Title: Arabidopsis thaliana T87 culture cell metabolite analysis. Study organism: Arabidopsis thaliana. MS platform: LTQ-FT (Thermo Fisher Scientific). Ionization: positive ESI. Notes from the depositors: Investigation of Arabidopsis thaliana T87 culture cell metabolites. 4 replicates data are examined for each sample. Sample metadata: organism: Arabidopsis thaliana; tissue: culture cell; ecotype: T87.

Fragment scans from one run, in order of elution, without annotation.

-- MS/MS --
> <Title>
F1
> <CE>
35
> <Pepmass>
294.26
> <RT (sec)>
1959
249.03 100%
250.05 10%

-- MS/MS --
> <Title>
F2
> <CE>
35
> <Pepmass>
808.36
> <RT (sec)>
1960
710.91 60%
750.47 39%
758.55 51%
760.41 100%
762.97 72%
773.80 82%
774.68 48%
783.98 61%
790.78 41%
792.72 48%

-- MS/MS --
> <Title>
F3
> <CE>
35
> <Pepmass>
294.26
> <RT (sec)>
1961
249.00 100%
250.05 10%

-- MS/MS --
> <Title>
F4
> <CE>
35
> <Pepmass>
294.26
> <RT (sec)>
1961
249.06 100%
250.12 8%

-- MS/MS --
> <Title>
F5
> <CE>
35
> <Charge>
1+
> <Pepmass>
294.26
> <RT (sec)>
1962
249.04 100%
250.13 9%

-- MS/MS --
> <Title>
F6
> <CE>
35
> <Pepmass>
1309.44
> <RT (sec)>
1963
1106.10 70%
1199.19 88%
1248.45 86%
1264.25 100%
1279.68 75%
1280.73 57%
1282.39 84%
1287.00 66%
1290.63 76%
1291.67 65%

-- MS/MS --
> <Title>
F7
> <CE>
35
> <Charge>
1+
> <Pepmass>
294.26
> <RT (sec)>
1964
249.05 100%
250.05 11%

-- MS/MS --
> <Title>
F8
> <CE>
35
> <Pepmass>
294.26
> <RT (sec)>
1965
249.04 100%
250.13 9%

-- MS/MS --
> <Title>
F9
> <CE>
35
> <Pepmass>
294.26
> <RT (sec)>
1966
249.02 100%
250.00 11%

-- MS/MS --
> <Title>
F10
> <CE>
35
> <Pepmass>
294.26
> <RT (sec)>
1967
248.98 100%
250.12 9%

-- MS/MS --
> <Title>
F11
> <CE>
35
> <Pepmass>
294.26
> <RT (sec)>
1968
249.05 100%
250.13 8%

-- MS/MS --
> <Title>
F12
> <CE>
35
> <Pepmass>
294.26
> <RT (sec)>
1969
249.05 100%
250.15 7%

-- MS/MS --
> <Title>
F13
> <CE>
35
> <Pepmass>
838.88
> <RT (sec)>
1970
770.26 53%
803.71 33%
804.64 26%
805.51 27%
810.08 36%
814.66 32%
817.42 53%
818.62 44%
819.27 100%
824.82 33%

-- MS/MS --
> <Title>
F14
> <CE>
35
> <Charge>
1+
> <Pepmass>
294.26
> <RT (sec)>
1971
249.03 100%
250.13 9%

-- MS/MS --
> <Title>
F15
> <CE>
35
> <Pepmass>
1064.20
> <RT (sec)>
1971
961.93 38%
981.15 74%
994.34 54%
1008.33 37%
1022.47 39%
1029.61 53%
1036.45 67%
1040.77 100%
1042.06 70%
1045.58 70%

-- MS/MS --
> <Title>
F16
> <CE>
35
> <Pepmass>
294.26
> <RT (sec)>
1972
249.03 100%
250.17 10%

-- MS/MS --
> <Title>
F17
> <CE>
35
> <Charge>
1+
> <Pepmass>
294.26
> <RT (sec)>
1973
249.06 100%
250.07 9%

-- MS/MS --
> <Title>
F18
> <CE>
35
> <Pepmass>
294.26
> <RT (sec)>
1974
248.99 100%
250.12 10%

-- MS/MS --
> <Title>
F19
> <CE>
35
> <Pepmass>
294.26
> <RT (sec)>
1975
249.03 100%
250.10 11%

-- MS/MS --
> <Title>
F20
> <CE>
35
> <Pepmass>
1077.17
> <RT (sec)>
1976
988.09 65%
1028.93 49%
1029.93 71%
1036.28 48%
1049.01 47%
1050.10 62%
1054.23 87%
1055.41 100%
1058.47 48%
1060.59 51%

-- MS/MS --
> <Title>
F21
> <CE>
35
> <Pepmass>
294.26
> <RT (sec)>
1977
249.07 100%
250.17 10%

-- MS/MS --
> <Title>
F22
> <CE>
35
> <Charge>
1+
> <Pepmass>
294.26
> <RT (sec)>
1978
249.06 100%
250.05 8%

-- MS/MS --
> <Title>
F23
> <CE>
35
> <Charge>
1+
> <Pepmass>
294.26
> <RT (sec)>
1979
249.02 100%
250.12 9%

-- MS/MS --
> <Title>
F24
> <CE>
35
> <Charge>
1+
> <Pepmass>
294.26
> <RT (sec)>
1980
248.98 100%
250.10 10%

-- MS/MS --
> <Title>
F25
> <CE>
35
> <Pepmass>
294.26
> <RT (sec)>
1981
249.02 100%
250.12 10%

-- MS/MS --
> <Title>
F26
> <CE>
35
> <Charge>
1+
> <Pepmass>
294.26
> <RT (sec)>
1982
249.07 100%
250.11 8%

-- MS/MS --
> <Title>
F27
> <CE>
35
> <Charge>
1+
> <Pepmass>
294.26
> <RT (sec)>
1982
249.07 100%
250.10 10%

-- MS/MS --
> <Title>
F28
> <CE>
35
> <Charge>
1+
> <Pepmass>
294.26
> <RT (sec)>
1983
249.01 100%
250.04 10%

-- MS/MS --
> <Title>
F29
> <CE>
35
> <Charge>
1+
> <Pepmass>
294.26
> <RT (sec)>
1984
249.05 100%
250.10 10%

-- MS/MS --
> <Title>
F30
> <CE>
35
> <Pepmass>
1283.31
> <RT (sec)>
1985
1083.71 73%
1170.23 58%
1192.95 70%
1199.54 94%
1240.66 68%
1253.16 73%
1257.61 65%
1258.39 77%
1263.72 100%
1264.32 82%

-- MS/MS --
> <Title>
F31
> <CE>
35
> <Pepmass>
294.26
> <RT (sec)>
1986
249.07 100%
250.09 8%

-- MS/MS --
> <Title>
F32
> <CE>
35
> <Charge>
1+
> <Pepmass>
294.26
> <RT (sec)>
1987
249.01 100%
249.94 9%

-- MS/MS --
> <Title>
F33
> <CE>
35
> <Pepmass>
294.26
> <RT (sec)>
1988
249.03 100%
250.01 13%

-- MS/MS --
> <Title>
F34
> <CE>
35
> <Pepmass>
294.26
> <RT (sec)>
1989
248.99 100%
250.11 10%

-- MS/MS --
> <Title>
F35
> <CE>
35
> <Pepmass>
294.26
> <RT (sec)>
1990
249.08 100%
250.04 10%

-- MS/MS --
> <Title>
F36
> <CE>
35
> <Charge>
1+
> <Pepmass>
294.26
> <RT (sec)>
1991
249.03 100%
250.04 8%

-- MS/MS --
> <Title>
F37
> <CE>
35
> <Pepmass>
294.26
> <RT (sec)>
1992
249.09 100%
250.19 12%

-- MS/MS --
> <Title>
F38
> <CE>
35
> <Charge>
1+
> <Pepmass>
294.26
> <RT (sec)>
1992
249.06 100%
250.11 10%

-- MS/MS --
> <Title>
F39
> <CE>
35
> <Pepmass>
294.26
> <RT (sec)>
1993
249.06 100%
250.03 8%

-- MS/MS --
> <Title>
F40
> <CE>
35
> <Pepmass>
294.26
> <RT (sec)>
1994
249.02 100%
250.12 8%

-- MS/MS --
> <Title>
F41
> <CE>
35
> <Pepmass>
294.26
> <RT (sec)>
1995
249.04 100%
250.03 10%

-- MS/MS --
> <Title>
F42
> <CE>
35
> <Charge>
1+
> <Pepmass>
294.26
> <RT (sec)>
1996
249.03 100%
250.14 10%

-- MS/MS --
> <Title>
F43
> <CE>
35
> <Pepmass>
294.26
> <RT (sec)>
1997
249.07 100%
250.14 10%

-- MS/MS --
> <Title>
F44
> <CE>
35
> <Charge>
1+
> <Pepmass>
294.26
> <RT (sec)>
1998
249.07 100%
250.06 8%

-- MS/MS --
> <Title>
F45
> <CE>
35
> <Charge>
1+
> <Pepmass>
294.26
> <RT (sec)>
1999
249.00 100%
250.09 10%

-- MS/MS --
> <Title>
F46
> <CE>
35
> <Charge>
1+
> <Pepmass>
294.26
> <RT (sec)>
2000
249.04 100%
250.16 11%

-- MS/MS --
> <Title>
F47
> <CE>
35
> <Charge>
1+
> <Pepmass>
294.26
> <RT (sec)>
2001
249.10 100%
250.07 10%

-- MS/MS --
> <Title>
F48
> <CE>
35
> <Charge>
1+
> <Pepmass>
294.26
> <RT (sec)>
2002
249.02 100%
250.05 8%

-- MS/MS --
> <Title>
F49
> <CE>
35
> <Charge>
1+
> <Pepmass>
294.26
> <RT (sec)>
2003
249.06 100%
250.15 10%

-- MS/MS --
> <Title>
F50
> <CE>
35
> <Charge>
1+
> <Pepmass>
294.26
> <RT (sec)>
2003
249.10 100%
250.08 11%

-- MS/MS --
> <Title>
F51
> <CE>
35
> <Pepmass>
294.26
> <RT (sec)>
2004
249.02 100%
249.99 10%

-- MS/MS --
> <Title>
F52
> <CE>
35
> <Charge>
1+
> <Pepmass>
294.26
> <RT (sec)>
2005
249.05 100%
250.11 9%

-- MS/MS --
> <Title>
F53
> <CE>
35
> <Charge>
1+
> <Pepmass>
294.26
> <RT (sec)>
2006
249.07 100%
250.16 8%

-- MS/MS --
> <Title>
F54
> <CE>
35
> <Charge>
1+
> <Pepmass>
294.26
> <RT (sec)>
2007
249.05 100%
250.01 9%

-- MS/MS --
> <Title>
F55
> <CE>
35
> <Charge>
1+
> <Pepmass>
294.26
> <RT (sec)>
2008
249.02 100%
250.13 10%

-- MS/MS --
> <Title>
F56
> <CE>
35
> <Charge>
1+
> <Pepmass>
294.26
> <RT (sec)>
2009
249.06 100%
250.06 9%

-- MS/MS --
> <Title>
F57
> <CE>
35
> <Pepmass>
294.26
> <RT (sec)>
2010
249.02 100%
250.02 10%

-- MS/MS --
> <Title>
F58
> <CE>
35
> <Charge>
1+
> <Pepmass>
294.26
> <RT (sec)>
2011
249.04 100%
250.06 11%

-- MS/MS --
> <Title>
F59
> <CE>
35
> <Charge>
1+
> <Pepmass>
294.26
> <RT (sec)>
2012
249.10 100%
250.13 9%

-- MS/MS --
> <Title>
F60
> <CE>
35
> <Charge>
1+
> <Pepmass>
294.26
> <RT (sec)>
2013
249.07 100%
250.18 9%

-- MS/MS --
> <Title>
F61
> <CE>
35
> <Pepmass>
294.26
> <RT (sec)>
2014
249.02 100%
250.06 8%

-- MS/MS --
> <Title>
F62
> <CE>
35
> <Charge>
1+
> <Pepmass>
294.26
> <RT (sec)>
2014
249.08 100%
250.08 9%

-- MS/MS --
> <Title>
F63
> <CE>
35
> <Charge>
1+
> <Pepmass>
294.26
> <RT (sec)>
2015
249.07 100%
250.04 9%

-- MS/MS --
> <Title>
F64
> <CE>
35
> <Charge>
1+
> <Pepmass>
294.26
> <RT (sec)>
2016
249.05 100%
250.18 10%

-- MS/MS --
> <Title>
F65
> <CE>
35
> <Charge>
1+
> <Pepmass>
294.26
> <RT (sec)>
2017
249.07 100%
250.15 9%

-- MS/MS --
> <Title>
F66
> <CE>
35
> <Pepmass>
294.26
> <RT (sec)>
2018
249.04 100%
250.09 12%

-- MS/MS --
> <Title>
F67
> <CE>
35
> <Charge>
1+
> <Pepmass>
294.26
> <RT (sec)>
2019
249.06 100%
250.19 10%

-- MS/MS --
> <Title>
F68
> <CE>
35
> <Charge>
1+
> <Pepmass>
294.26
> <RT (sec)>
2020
249.03 100%
249.98 11%

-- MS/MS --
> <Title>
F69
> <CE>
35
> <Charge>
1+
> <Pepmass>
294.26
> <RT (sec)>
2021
249.03 100%
250.20 9%

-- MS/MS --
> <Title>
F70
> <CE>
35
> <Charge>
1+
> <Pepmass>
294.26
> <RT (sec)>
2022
249.09 100%
250.08 9%

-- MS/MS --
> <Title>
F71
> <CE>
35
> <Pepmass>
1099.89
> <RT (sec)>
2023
935.89 86%
967.24 70%
970.66 73%
1045.73 61%
1052.03 98%
1055.41 100%
1064.71 61%
1070.22 79%
1072.16 69%
1077.97 85%

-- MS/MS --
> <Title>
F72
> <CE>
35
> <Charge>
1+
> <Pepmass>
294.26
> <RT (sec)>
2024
249.00 100%
250.02 9%

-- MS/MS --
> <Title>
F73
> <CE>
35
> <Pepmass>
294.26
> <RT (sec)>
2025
249.03 100%
250.11 9%

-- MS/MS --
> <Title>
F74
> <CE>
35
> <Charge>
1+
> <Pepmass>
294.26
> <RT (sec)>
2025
249.03 100%
250.08 8%

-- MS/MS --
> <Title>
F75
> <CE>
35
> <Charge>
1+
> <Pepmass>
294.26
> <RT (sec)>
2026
249.01 100%
249.99 10%

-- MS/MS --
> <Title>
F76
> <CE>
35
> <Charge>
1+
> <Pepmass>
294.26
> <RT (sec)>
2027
249.05 100%
250.09 11%

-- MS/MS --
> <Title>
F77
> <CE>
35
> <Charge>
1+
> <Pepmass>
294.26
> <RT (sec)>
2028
249.05 100%
250.04 11%

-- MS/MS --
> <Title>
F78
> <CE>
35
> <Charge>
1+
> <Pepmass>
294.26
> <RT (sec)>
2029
249.10 100%
250.07 8%

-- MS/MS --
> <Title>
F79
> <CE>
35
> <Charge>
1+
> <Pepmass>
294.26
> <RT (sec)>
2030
249.02 100%
250.09 11%

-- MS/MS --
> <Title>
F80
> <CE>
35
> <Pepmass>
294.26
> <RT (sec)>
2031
249.00 100%
250.02 9%

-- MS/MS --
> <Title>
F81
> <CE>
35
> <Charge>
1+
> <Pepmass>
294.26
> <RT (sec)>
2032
249.00 100%
250.13 10%

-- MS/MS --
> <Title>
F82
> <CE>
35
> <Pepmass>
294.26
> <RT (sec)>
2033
249.01 100%
249.99 10%

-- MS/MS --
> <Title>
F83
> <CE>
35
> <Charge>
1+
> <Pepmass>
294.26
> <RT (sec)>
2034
249.04 100%
250.07 7%

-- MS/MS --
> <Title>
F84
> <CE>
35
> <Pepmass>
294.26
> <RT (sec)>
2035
249.06 100%
250.03 9%

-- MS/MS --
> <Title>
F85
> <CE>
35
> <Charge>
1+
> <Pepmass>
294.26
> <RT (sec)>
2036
249.08 100%
250.06 10%

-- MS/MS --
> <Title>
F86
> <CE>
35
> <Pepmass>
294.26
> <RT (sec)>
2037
249.04 100%
250.13 10%

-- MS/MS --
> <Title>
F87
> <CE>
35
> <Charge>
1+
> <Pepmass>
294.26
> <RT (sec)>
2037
249.02 100%
250.03 12%

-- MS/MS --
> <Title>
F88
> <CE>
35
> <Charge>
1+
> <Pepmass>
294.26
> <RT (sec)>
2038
249.04 100%
250.13 8%

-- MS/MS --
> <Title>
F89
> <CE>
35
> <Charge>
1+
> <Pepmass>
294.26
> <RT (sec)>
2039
249.05 100%
250.15 10%

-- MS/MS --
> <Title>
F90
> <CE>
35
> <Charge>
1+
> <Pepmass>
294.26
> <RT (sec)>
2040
249.10 100%
250.07 11%

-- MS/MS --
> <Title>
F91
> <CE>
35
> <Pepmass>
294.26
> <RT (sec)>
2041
249.05 100%
250.07 8%

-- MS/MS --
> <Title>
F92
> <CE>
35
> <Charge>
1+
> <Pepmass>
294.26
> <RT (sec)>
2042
249.06 100%
250.11 10%

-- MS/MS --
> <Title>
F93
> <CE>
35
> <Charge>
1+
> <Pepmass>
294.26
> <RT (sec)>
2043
248.99 100%
250.07 8%

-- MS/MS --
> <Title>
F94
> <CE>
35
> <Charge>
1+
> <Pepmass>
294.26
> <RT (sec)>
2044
249.07 100%
250.17 7%

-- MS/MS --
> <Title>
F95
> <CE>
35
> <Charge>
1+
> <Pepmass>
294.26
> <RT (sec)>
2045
248.98 100%
250.08 11%

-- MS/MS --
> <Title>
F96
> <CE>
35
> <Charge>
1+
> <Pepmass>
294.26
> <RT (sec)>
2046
248.98 100%
250.00 8%

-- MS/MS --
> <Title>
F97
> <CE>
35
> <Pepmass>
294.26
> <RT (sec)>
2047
249.05 100%
250.20 12%

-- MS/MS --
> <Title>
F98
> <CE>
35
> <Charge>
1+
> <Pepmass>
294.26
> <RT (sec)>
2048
249.01 100%
250.14 12%

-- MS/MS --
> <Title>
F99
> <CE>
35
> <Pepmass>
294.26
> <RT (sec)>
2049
249.01 100%
250.00 11%

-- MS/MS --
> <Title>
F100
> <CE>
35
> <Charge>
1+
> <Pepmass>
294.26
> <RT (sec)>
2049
249.08 100%
250.16 10%
